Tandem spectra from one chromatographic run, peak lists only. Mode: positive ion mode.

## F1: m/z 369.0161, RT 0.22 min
strong (>30%): 366.108 367.110
medium (5-30%): 276.998
weak (<5%): 113.007 161.009 163.014 179.020 180.971 188.023 188.045 202.861 203.056 215.136 218.035 241.022 244.017 256.992 278.011 306.090 307.083 349.099 365.108

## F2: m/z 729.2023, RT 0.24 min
strong (>30%): 267.045
medium (5-30%): 177.013 207.023 225.034 268.049 327.066 365.107 383.078 387.085 388.093 489.118 609.161
weak (<5%): 135.002 147.001 165.015 189.012 305.082 384.079 389.092 490.112 610.161 611.165

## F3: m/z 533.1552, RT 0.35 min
strong (>30%): 191.038 263.059 272.066 281.068 353.090 362.096
medium (5-30%): 182.034 200.044 251.061 261.027 279.039 321.051 344.085 363.096 365.103 381.069
weak (<5%): 91.038 97.027 237.027 322.045 332.087 354.094

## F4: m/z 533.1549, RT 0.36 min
strong (>30%): 191.040 263.060 272.065 353.092 362.095
medium (5-30%): 182.034 200.045 242.057 261.028 279.038 281.069 321.049 344.085 354.094 363.096
weak (<5%): 219.018 251.059 323.081 332.085 364.097 365.111 441.084

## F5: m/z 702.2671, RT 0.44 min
strong (>30%): 163.060 362.097 365.105
medium (5-30%): 145.050 272.065 281.072 325.112 343.121 353.091
weak (<5%): 127.038 146.062 164.065 191.035 263.062 273.067 321.059 326.115 333.052 344.084 363.098 423.081 511.164

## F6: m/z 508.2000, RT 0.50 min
strong (>30%): 120.081 166.085 365.105
medium (5-30%): 147.072 174.032 264.069 279.038 331.106 347.099 362.090
weak (<5%): 126.947 145.049 161.030 182.035 185.044 191.036 200.053 227.051 316.999 336.098 348.084 435.061

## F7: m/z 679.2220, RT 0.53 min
strong (>30%): 365.105
medium (5-30%): 337.104 362.099 366.109 367.111 622.030
weak (<5%): 255.066 279.042 315.100 338.106 340.096 345.096 354.112 365.184 369.657 397.053 402.087 435.126 436.235 493.079 508.151 508.667

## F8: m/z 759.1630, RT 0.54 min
strong (>30%): 279.039 321.047 417.047 435.059 483.101 484.103 603.146
medium (5-30%): 204.084 231.027 261.026 322.051 365.104 393.067 401.091 418.051 419.045 435.131 436.072 437.054 604.137 723.183 724.173

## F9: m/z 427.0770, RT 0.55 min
strong (>30%): 261.028 279.039
medium (5-30%): 140.984 158.995 161.008 171.998 177.009 179.019 189.004 201.006 203.022 207.015 213.015 219.016 231.020 238.038 255.031 280.054 321.050 365.107 366.102 367.111

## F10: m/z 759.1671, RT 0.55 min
strong (>30%): 279.041 321.051 417.047 435.055 483.100 603.147
medium (5-30%): 261.029 277.002 291.037 297.044 322.054 365.096 416.177 418.049 419.056 436.058 437.064 484.098 485.097 604.143 605.162 723.177

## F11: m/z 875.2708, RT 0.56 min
strong (>30%): 362.096
medium (5-30%): 272.065 353.088 363.098 365.102 533.161
weak (<5%): 145.049 187.080 267.050 281.079 325.112 340.983 366.112 400.055 433.105 494.111 499.026 501.138 511.154 524.643 649.208

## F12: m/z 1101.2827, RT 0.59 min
strong (>30%): 365.104 483.102 603.144 759.163
medium (5-30%): 325.113 366.122 417.053 419.039 420.074 435.058 437.058 543.128 603.253 604.143 605.140 629.165 663.182 723.183 750.127 760.163 761.150 761.204

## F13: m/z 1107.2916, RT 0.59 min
strong (>30%): 365.106 423.066
medium (5-30%): 366.109 367.109 424.059 424.132 425.057 451.127 603.142 762.144 765.181 767.173
weak (<5%): 426.069 435.060 437.053 439.075 479.083 483.101 665.065 766.169 821.033 936.079

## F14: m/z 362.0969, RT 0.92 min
strong (>30%): 91.039 106.037 115.038 127.047 136.078 138.025 158.995 170.994 177.971 191.042 193.041 204.007 210.882 229.941 237.032 246.127 258.932 260.958 272.063 329.092

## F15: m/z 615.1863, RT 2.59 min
strong (>30%): 337.105
medium (5-30%): 301.070 338.107
weak (<5%): 146.074 156.014 279.093 303.054 303.082 323.365 326.042 339.112 351.998 359.042 407.043 407.078 417.155 418.994 429.969 460.009 512.165 512.254 607.484

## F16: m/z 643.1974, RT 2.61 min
strong (>30%): 365.106
medium (5-30%): 143.003 279.036 279.095 279.132 316.060 330.087 337.103 366.107 384.980 394.958 396.883 425.354 447.320 455.298 470.019 529.001 582.009 602.031 603.028
weak (<5%): 226.021 439.033

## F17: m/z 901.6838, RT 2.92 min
strong (>30%): 198.126 226.118 341.183 901.683
medium (5-30%): 116.070 157.095 185.092 227.101 227.127 240.137 244.126 261.126 324.158 336.167 339.197 349.184 695.412 816.640 823.512 872.904 872.950 873.424

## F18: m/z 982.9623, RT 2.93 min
strong (>30%): 226.118 341.184
medium (5-30%): 101.071 209.093 227.117 244.125 324.154 349.185 366.135 766.341 773.856 800.371 823.146 901.688 912.448 921.684 928.692 933.198 933.435 933.714 978.453 978.698

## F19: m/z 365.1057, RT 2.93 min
strong (>30%): 365.104
medium (5-30%): 134.988 167.005 170.958 177.005 179.024 180.104 201.008 201.088 220.947 226.946 232.871 252.941 312.094 337.206

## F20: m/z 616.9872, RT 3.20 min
strong (>30%): 136.074 197.130 283.131 451.232 540.003
medium (5-30%): 110.077 181.110 188.075 190.136 209.090 216.148 265.116 297.187 365.120 402.223 424.985 439.258 489.576 489.867 562.310 581.268 611.313

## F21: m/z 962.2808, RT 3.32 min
strong (>30%): 226.117 341.182
medium (5-30%): 110.077 121.085 126.050 129.101 198.125 199.072 215.140 244.129 324.151 387.193 399.175 453.216 467.161 470.775 580.258 709.302 779.315 796.312 905.918 906.432

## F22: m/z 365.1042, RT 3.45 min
strong (>30%): 365.102
medium (5-30%): 137.889 138.058 170.989 176.040 183.990 218.048 225.930 247.932 254.145 275.966 290.957 302.792 324.972

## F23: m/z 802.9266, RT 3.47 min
strong (>30%): 226.117 345.177
medium (5-30%): 110.074 198.126 229.111 230.112 231.106 248.123 300.156 328.174 346.177 436.259 437.252 470.237 525.776 581.268 598.299 615.318 708.354 709.332 726.360 780.427

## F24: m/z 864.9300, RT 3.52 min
strong (>30%): 116.069 183.150 211.141 215.140 298.177 313.149 370.168
medium (5-30%): 117.075 136.078 201.122 243.133 280.164 354.185 413.214 424.187 441.204 556.273 640.320 775.634 778.049 804.397 861.376

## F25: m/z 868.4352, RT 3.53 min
strong (>30%): 116.072 183.151 211.143 215.138 298.176 309.155
medium (5-30%): 110.072 197.125 202.119 216.140 313.150 322.178 353.151 370.176 413.211 441.209 522.286 556.275 779.890 807.652 808.404 808.659

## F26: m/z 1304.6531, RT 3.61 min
strong (>30%): 168.067 204.086 366.137
medium (5-30%): 138.055 139.060 169.069 186.077 187.078 205.093 275.095 365.098 367.149 512.195 513.201 528.186 569.234 1255.952 1276.942
weak (<5%): 136.076 292.109 357.178 372.165

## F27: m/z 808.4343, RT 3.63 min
strong (>30%): 110.071 136.075 169.134 183.149 197.128 205.117 211.142 230.114 252.109 280.164 282.181 427.712 448.227 476.240 476.738 525.774 572.331 576.296 578.267 691.350 692.355 729.404

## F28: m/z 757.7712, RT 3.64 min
strong (>30%): 169.133 198.126 226.120 226.155 354.175 660.350 661.345
medium (5-30%): 129.104 159.111 171.113 199.143 243.142 325.221 340.191 383.203 400.225 423.289 453.249 550.329 606.326 664.426 736.443

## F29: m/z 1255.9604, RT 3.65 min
strong (>30%): 138.054 204.086 366.139
medium (5-30%): 126.053 139.057 144.066 159.089 168.068 169.074 186.075 274.093 275.099 365.106 367.139 407.158 511.814 512.195 569.213 658.260 799.877 1205.095 1221.480

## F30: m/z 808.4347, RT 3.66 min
strong (>30%): 136.075 169.133 183.150 197.129 205.121 211.144 252.110 280.163 282.177 298.177 365.204 379.173 427.710 448.229 476.237 476.738 572.328 578.269 579.264 691.347 692.350 729.408

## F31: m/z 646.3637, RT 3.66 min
strong (>30%): 169.134 171.148 199.107 199.143 211.141 226.118 226.153 227.104 340.188 644.017
medium (5-30%): 115.087 129.101 136.079 147.111 198.121 200.145 227.159 248.161 312.227 338.206 508.348 600.277

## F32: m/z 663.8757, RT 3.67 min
strong (>30%): 129.102 143.118 169.133 171.114 171.154 185.166 199.144 226.118 226.152 227.101 270.179 340.187
medium (5-30%): 169.097 198.125 199.066 199.111 211.141 212.138 230.146 341.193 383.266 452.217

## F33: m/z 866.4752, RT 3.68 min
strong (>30%): 233.126 261.124 298.175 448.230 589.291 866.476
medium (5-30%): 183.148 211.143 252.106 334.195 360.198 415.266 426.239 443.228 461.240 478.261 571.286 659.354 659.855 707.883 729.402 764.416

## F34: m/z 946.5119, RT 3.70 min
strong (>30%): 229.154
medium (5-30%): 169.132 200.100 204.086 226.118 230.157 268.165 328.225 339.239 365.105 366.149 367.234 368.190 368.240 439.263 467.259 480.322 566.339 858.894 880.152 925.498 930.915

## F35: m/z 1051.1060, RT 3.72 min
strong (>30%): 204.086 1051.097
medium (5-30%): 138.054 168.065 183.149 186.078 198.125 200.101 211.145 218.114 286.177 354.180 366.138 414.232 415.242 453.249 512.196 552.311 776.462 875.538 888.982 889.509

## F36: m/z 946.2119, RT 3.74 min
strong (>30%): 200.104 218.113 226.118 354.177 414.234 453.244 552.313 663.408 756.953
medium (5-30%): 159.112 198.123 201.088 226.155 229.155 325.186 613.340 613.859 614.367 712.933 756.447 805.987 873.554

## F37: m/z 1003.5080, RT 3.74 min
strong (>30%): 138.055 168.066 204.086 366.138
medium (5-30%): 126.057 144.065 186.075 228.136 243.109 252.104 274.093 292.099 332.146 363.704 367.141 372.153 381.196 426.233 512.189 784.944 860.460 862.465

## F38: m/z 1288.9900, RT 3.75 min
strong (>30%): 138.055 168.065 204.087 366.138
medium (5-30%): 126.056 186.077 274.089 367.141 407.165 512.194 569.215
weak (<5%): 139.060 169.068 201.124 205.090 368.143 485.234 570.234 731.298 862.467 1144.651 1250.779

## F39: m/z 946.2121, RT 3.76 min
strong (>30%): 159.112 218.113 226.118 354.177 414.233 453.243
medium (5-30%): 198.125 200.103 201.086 325.188 355.182 415.236 552.313 613.332 613.858 648.446 663.409 712.936 756.452 756.953 806.478 873.559

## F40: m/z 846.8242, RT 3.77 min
strong (>30%): 198.121 226.118 354.180 453.247 648.450 713.419
medium (5-30%): 129.102 159.109 226.155 227.128 325.219 356.194 442.275 550.327 558.338 663.416 663.909 682.876 712.929 756.442 785.450 813.460

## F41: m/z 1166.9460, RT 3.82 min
strong (>30%): 186.076 204.086 366.139
medium (5-30%): 126.055 138.055 144.063 168.065 187.079 205.090 274.096 365.101 367.147 368.145 372.149 485.234 598.316 784.938 862.475 1143.646
weak (<5%): 226.117 1045.233 1045.555

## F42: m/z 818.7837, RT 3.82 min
strong (>30%): 169.133 171.149 197.126 199.145 226.118 227.104
medium (5-30%): 129.101 169.096 170.139 172.154 198.126 268.160 283.133 310.211 312.230 340.186 409.274 451.225 600.265 649.335 649.996 740.430

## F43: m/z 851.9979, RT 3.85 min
strong (>30%): 233.127 261.123 279.134 354.175 376.184 552.311
medium (5-30%): 169.097 198.124 226.120 234.128 268.162 377.191 453.242 475.250 549.337 556.327 606.369 614.883 759.468 760.495 776.501 851.995

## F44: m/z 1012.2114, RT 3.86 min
strong (>30%): 169.135 226.082 243.109 280.164 298.175 372.151 426.235 448.232 485.233 522.796 523.296 567.290 598.320 644.835 701.377 729.405 735.406 735.904 763.409 764.413 782.908 996.025

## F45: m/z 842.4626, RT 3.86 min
strong (>30%): 171.112 226.118 270.181
medium (5-30%): 115.086 136.075 143.117 169.134 172.117 185.164 197.126 198.123 225.162 227.107 271.184 340.189 355.262 383.265 422.253 452.212 600.273 740.431 752.735

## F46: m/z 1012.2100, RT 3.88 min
strong (>30%): 169.133 197.129 226.082 243.108 252.110 280.166 372.151 426.235 448.233 485.237 522.795 598.318 644.835 701.380 729.403 735.412 735.907 763.410 764.412 782.905
medium (5-30%): 183.149 783.409

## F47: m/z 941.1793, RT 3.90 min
strong (>30%): 169.096 200.102 226.118 268.164 367.235 368.193 368.237 467.258 480.319 566.325
medium (5-30%): 169.135 183.075 198.125 339.240 422.239 468.262 676.430 679.417 874.471 874.810 875.147 875.499

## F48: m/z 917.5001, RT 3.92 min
strong (>30%): 226.118 323.172 345.181 438.234 439.239
medium (5-30%): 136.073 183.149 198.124 204.083 212.100 227.125 351.197 379.202 408.258 436.255 478.264 511.293 549.545 591.351 624.371 740.426 834.504

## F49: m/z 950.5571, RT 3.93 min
strong (>30%): 233.127 261.123 376.188 475.253 712.935 950.560
medium (5-30%): 144.065 186.075 262.134 279.131 324.198 354.194 355.175 478.260 607.863 649.398 663.893 713.445 713.942 762.484 762.967 763.476

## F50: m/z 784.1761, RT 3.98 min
strong (>30%): 110.072 136.076 169.133 183.150 197.128 205.118 211.145 226.082 243.109 252.110 280.166 282.182 298.176 372.151 448.230 485.236 598.322 644.836 729.405
medium (5-30%): 132.076 355.125 464.224

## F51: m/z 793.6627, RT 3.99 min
strong (>30%): 110.073 132.077 183.149 205.118 209.056 215.111 226.082 227.174 243.108 252.106 372.152
medium (5-30%): 181.060 197.128 199.184 211.146 215.139 230.113 338.101 355.130 415.254 448.230 468.214

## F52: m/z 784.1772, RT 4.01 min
strong (>30%): 110.073 132.077 136.076 169.132 183.150 205.118 226.083 243.109 252.109 280.165 372.150 448.228 464.219 729.403
medium (5-30%): 197.128 211.146 282.182 485.237 577.304 598.318 691.349 701.384

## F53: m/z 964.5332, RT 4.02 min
strong (>30%): 110.074 136.077 169.132 183.150 197.128 205.120 230.115 243.131 280.165 298.172 356.222 365.211 426.235 448.229 572.330 572.825 662.350 729.405 784.950 785.448 810.944 862.470

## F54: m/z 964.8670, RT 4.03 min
strong (>30%): 169.135 183.149 197.128 205.115 215.138 230.111 243.133 280.166 298.174 426.234 572.327 572.827 862.477
medium (5-30%): 110.073 252.108 356.217 464.232 523.782 615.361 661.855 729.401 784.938

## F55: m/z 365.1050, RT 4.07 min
strong (>30%): 365.105
medium (5-30%): 98.972 143.009 153.024 160.990 162.977 203.059 207.022 216.910 247.027 248.048 254.956 267.964 279.176 305.038 321.057 347.094 347.167
weak (<5%): 306.878

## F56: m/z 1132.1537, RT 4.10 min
strong (>30%): 183.148 372.186 1132.154
medium (5-30%): 126.057 138.054 168.066 186.077 204.086 211.142 226.116 323.169 365.108 366.136 373.185 436.251 437.260 438.259 832.454 1018.590 1075.624 1076.106 1106.564

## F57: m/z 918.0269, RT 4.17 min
strong (>30%): 183.149 200.102 211.144 218.113 226.118 226.154 243.145 323.171 354.178 414.235 436.254 453.244 873.555
medium (5-30%): 169.132 198.124 201.086 233.130 325.187 355.178 552.318 648.445 905.492

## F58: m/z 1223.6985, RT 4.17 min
strong (>30%): 211.144 1223.699
medium (5-30%): 183.150 218.112 226.119 323.172 325.221 366.141 408.262 414.233 436.257 437.257 453.251 533.307 663.421 1018.566 1153.652 1161.982 1162.331 1162.669 1185.686 1186.000

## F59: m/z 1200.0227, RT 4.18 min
strong (>30%): 204.087 226.119 1200.030
medium (5-30%): 138.056 168.067 183.149 184.152 186.075 211.140 226.157 274.092 323.173 324.170 343.195 365.102 366.139 436.256 1018.571 1154.630 1155.631 1162.337 1162.664

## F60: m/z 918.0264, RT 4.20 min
strong (>30%): 169.133 183.149 200.103 201.089 211.143 218.114 226.119 243.145 323.170 354.175 414.232
medium (5-30%): 198.123 228.131 233.127 436.251 437.254 453.246 552.317 613.338 648.444 812.440 873.552

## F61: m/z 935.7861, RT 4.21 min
strong (>30%): 201.087 226.116 243.146 354.175 414.232 890.025
medium (5-30%): 183.148 200.102 211.143 218.113 226.157 323.174 325.187 453.244 454.252 613.338 613.849 711.402 744.767 889.526 890.529 905.493

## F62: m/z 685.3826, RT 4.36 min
strong (>30%): 110.071 116.071 183.149 185.092 211.144 226.119 341.148 454.232
medium (5-30%): 101.073 129.102 197.129 213.084 223.160 226.154 323.134 326.205 339.201 339.235 342.148 426.236 555.317 668.401

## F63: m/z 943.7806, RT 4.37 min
strong (>30%): 183.149 205.118 211.143 226.119 228.134 233.128 261.122 299.172 354.176 376.186
medium (5-30%): 197.126 198.124 234.133 279.132 280.168 323.173 365.209 377.189 412.253 436.257 729.398 862.472

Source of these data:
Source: Homo sapiens
Acquired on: maXis
Material: breast milk
Extract: methanol-water (4:1)
Method: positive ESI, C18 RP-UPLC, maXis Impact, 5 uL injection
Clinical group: healthy
Keywords: breast milk, GNPS, SEED CMI
Repository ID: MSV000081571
